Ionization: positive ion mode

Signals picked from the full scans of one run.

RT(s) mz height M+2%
149 636.837 5.3e3 -
149 715.839 5.2e3 -
149 478.225 4.7e3 -
149 494.622 4.7e3 -
149 384.771 4.6e3 -
149 407.152 4.2e3 -
149 775.342 3.6e3 -
149 525.807 3.6e3 -
150 520.241 1.8e4 -
150 467.270 1.2e4 -
150 412.244 9.6e3 -
150 771.873 8.4e3 -
150 174.021 6.0e3 -
150 351.207 5.4e3 -
150 430.229 5.3e3 -
150 413.242 4.9e3 -
150 263.138 4.3e3 -
150 760.881 2.2e4 -
150 522.288 1.2e4 -
150 779.853 1.1e4 -
150 467.598 1.1e4 -
150 382.160 4.9e3 -
150 412.990 4.2e3 -
150 507.593 4.0e3 -
150 514.914 3.7e3 -
150 352.218 1.0e4 -
150 438.913 7.6e3 -
150 439.254 6.2e3 -
150 681.825 3.9e3 -
150 403.233 3.8e3 -
151 427.738 9.4e3 -
151 427.987 7.8e3 -
151 569.982 7.3e3 -
151 545.870 6.0e3 -
151 545.667 5.3e3 -
151 344.182 4.9e3 -
151 545.472 4.0e3 -
151 365.724 4.0e3 -
151 198.941 1.6e4 -
151 429.257 9.0e3 -
151 88.022 8.9e3 -
151 120.081 8.1e3 -
151 280.099 7.9e3 -
151 101.949 5.2e3 -
151 585.372 6.4e3 -
151 643.959 5.8e3 -
151 409.219 4.0e3 -
152 380.221 2.0e4 -
152 364.221 8.2e3 -
152 518.572 5.6e3 -
152 391.725 4.3e3 -
152 597.299 3.6e3 -
152 392.929 2.3e4 -
152 517.908 1.1e4 -
152 776.357 8.8e3 -
152 417.240 7.2e3 -
152 488.284 6.8e3 -
152 803.317 6.3e3 -
152 617.318 6.3e3 -
152 587.281 5.5e3 -
152 530.556 5.3e3 -
152 388.935 4.2e3 -
152 620.295 4.1e3 -
152 548.530 3.5e3 -
152 784.346 1.7e4 -
152 535.881 1.1e4 -
152 437.892 6.4e3 -
152 402.163 5.5e3 -
152 295.128 5.3e3 -
152 490.215 5.2e3 -
152 402.416 5.0e3 -
152 795.335 4.5e3 -
152 393.429 4.0e3 -
153 594.803 1.9e4 -
153 472.791 7.4e3 -
153 409.521 6.7e3 -
153 613.777 5.4e3 -
153 521.268 4.8e3 -
153 545.257 4.0e3 -
153 602.765 3.9e3 -
153 588.775 1.3e4 -
153 784.699 6.8e3 -
153 560.256 5.5e3 -
153 820.899 5.1e3 -
153 626.294 5.0e3 -
153 607.327 3.8e3 -
153 349.184 2.4e4 -
153 588.524 1.1e4 -
153 344.227 1.0e4 -
153 405.226 1.0e4 -
153 301.696 6.1e3 -
153 453.983 6.1e3 -
153 547.279 6.0e3 -
153 130.158 4.6e3 -
153 471.216 3.9e3 -
154 327.200 1.5e4 -
154 563.799 4.6e3 -
154 446.261 4.6e3 -
154 396.173 3.8e3 -
154 519.242 3.8e3 -
154 645.794 3.7e3 -
154 414.726 3.5e3 -
154 481.223 9.3e3 -
154 378.207 9.2e3 -
154 564.051 5.0e3 -
154 375.671 4.5e3 -
154 374.206 4.2e3 -
154 366.166 4.1e3 -
154 653.321 1.3e4 -
154 547.759 8.1e3 -
154 257.979 7.9e3 -
154 424.901 4.6e3 -
154 147.093 4.4e3 -
154 416.729 4.3e3 -
154 346.139 4.2e3 -
154 580.804 3.8e3 -
155 695.358 1.8e4 -
155 391.192 6.0e3 -
155 543.965 4.3e3 -
155 165.044 4.0e3 -
155 544.686 3.7e3 -
155 358.202 8.2e3 -
155 476.559 7.6e3 -
155 257.975 7.4e3 -
155 491.751 6.1e3 -
155 483.781 4.3e3 -
155 165.047 4.1e3 -
155 743.428 3.9e3 -
155 701.057 3.9e3 -
155 714.332 3.7e3 -
155 372.219 2.1e4 -
155 526.045 1.5e4 -
155 526.293 1.3e4 -
155 559.353 1.1e4 -
155 472.287 9.1e3 -
155 578.801 8.9e3 -
155 272.933 7.1e3 -
155 425.898 6.6e3 -
155 638.334 5.0e3 -
155 701.378 4.3e3 -
155 543.320 3.5e3 -
156 545.289 7.6e3 -
156 386.731 7.0e3 -
156 515.797 6.0e3 -
156 484.741 5.8e3 -
156 484.992 5.7e3 -
156 118.122 4.6e3 -
156 418.240 3.7e3 -
156 527.248 3.5e3 -
156 246.170 1.6e4 -
156 583.276 8.6e3 -
156 460.240 8.0e3 -
156 459.988 7.6e3 -
156 345.201 6.1e3 -
156 493.253 4.0e3 -
156 292.120 3.5e3 -
156 554.288 1.2e4 -
156 344.199 5.2e3 -
156 627.828 4.6e3 -
156 612.980 4.6e3 -
156 370.188 4.4e3 -
156 578.428 3.9e3 -
156 528.776 3.7e3 -
156 578.180 3.6e3 -
156 394.854 3.5e3 -
156 370.439 3.5e3 -
156 452.731 1.3e4 -
156 428.903 9.8e3 -
156 660.773 7.9e3 -
156 709.934 7.8e3 -
156 642.849 7.5e3 -
156 660.916 7.3e3 -
156 770.731 7.0e3 -
156 453.731 6.7e3 -
156 660.629 6.6e3 -
156 456.233 6.5e3 -
156 828.091 5.6e3 -
156 352.205 5.3e3 -
156 770.566 5.2e3 -
156 578.303 4.5e3 -
156 771.066 4.3e3 -
156 621.317 4.0e3 -
156 383.222 3.7e3 -
156 710.364 3.6e3 -
157 448.188 1.5e4 -
157 516.292 1.0e4 -
157 710.078 7.7e3 -
157 257.975 7.6e3 -
157 710.219 6.9e3 -
157 671.778 6.9e3 -
157 709.794 6.8e3 -
157 827.919 4.8e3 -
157 367.539 1.2e4 -
157 550.805 6.6e3 -
157 458.305 5.9e3 -
157 573.812 5.4e3 -
157 373.218 4.5e3 -
157 444.258 4.3e3 -
157 443.749 4.3e3 -
157 663.790 4.2e3 -
